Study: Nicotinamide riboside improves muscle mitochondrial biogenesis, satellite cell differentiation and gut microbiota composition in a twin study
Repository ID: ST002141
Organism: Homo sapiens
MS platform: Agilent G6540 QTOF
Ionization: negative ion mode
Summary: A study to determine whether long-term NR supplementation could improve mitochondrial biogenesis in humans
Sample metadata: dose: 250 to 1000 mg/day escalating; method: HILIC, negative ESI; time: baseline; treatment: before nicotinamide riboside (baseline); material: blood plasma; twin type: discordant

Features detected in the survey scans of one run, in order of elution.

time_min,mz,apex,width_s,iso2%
0.78,496.998,1.2e3,15,-
0.78,400.992,1.2e3,4,-
0.78,562.996,1.2e3,6,-
0.78,298.992,1.0e3,9,-
0.78,797.003,9.0e2,5,-
0.78,853.006,8.6e2,14,-
0.78,981.001,8.5e2,3,-
0.78,302.988,8.3e2,4,-
0.79,494.995,1.3e3,17,-
0.79,608.997,1.1e3,48,-
0.79,619.008,1.1e3,9,-
0.80,291.005,9.1e2,6,-
0.80,298.996,8.7e2,13,-
0.81,755.013,8.9e2,9,-
0.81,845.007,8.7e2,19,-
0.82,286.988,1.2e3,5,-
0.82,338.990,1.1e3,6,-
0.82,410.991,1.1e3,2,-
0.82,766.995,8.6e2,6,-
0.83,596.996,1.3e3,6,-
0.83,260.998,8.6e2,5,-
0.83,957.010,8.6e2,31,-
0.85,568.993,9.6e2,9,-
0.88,448.992,1.2e3,5,-
0.88,683.001,1.1e3,7,-
0.88,569.003,9.3e2,5,-
0.89,366.995,1.0e3,12,-
0.89,789.005,9.7e2,29,-
0.89,656.994,8.9e2,4,-
0.89,242.990,8.9e2,5,-
0.90,475.000,1.3e3,13,-
0.90,380.991,1.1e3,12,-
0.90,322.998,8.7e2,5,-
0.91,404.994,9.6e2,6,-
0.91,464.992,8.9e2,3,-
0.91,723.009,8.6e2,5,-
0.92,558.989,9.8e2,9,-
0.93,545.000,1.1e3,12,-
0.93,689.002,9.1e2,14,-
0.93,865.002,8.5e2,10,-
0.94,394.992,1.3e3,10,-
0.94,426.989,1.3e3,4,-
0.94,342.989,1.1e3,5,-
0.94,422.996,1.1e3,9,-
0.94,634.992,8.6e2,4,-
0.95,256.987,9.4e2,7,-
0.95,807.004,8.9e2,14,-
0.96,212.979,8.4e2,7,-
0.96,771.011,8.2e2,5,-
0.97,697.002,1.2e3,23,-
0.98,564.998,1.2e3,50,-
0.99,437.000,1.2e3,7,-
1.00,815.552,9.2e2,4,-
1.00,735.006,8.6e2,20,-
1.01,657.011,1.0e3,4,-
1.01,403.001,1.0e3,6,-
1.02,380.996,1.2e3,17,-
1.02,424.994,1.2e3,13,-
1.02,731.003,1.1e3,9,-
1.02,811.002,1.0e3,20,-
1.02,894.997,9.6e2,10,-
1.02,849.003,9.0e2,26,-
1.02,853.011,8.8e2,7,-
1.02,841.018,8.4e2,4,-
1.03,599.000,1.3e3,17,-
1.03,426.993,1.3e3,28,-
1.03,693.003,1.3e3,30,-
1.03,568.994,1.2e3,9,-
1.03,654.999,1.2e3,16,-
1.03,643.004,1.2e3,10,-
1.03,320.997,1.2e3,16,-
1.03,589.000,1.2e3,35,-
1.03,705.003,1.2e3,27,-
1.03,254.992,1.2e3,2,-
1.03,352.995,1.2e3,16,-
1.03,528.999,1.1e3,21,-
1.03,711.000,1.1e3,15,-
1.03,442.993,1.1e3,23,-
1.03,650.999,1.1e3,13,-
1.03,765.002,1.1e3,18,-
1.03,284.998,1.1e3,9,-
1.03,675.001,1.1e3,26,-
1.03,252.989,1.1e3,12,-
1.03,769.008,1.1e3,13,-
1.03,238.995,1.1e3,17,-
1.03,881.014,1.0e3,3,-
1.03,635.001,1.0e3,39,-
1.03,176.998,1.0e3,15,-
1.03,310.992,1.0e3,12,-
1.03,168.990,1.0e3,7,-
1.03,242.987,9.6e2,6,-
1.03,771.003,9.6e2,24,-
1.03,785.005,9.1e2,14,-
1.03,235.001,8.4e2,3,-
1.03,772.992,8.3e2,7,-
1.03,851.005,8.2e2,23,-
1.04,530.999,1.3e3,29,-
1.04,584.999,1.3e3,28,-
1.04,570.997,1.3e3,40,-
1.04,637.000,1.3e3,30,-
